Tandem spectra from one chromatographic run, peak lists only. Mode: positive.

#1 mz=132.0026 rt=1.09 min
90.977 100
113.960 58
73.281 5

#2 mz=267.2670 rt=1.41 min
202.981 100
149.131 20
180.827 12
212.866 6
203.158 3
203.082 2

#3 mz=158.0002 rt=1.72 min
116.975 100
58.067 22
96.935 12
73.304 3

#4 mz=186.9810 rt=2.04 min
86.952 100
141.957 20
112.059 12
59.073 5

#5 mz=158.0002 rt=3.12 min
116.975 100
72.987 55
55.053 9
119.122 5

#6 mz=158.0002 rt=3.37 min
72.986 100
98.105 47
95.972 17

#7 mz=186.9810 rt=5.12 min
141.952 100
117.932 11
95.082 10
55.934 5

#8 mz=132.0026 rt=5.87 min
90.902 100
90.974 24

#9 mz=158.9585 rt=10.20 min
72.935 100
113.964 39
140.033 26
96.955 12
96.975 3

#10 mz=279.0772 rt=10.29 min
149.029 100
185.064 45
218.042 18
261.314 13
261.706 5

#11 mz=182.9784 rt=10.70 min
97.968 100
95.085 58
94.024 56
56.944 4

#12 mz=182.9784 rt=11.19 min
97.970 100
95.955 17
100.930 15
98.219 12

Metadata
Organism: Nocardia sp.
Acquired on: 6530A Q-TOF LC/MS
Latitude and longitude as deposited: 26.59 N, 102.03 W
Strain: CC216A
Data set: Mexican Actinobacterial Isolates
Tags: Streptomyces, Nocardia, Natural products
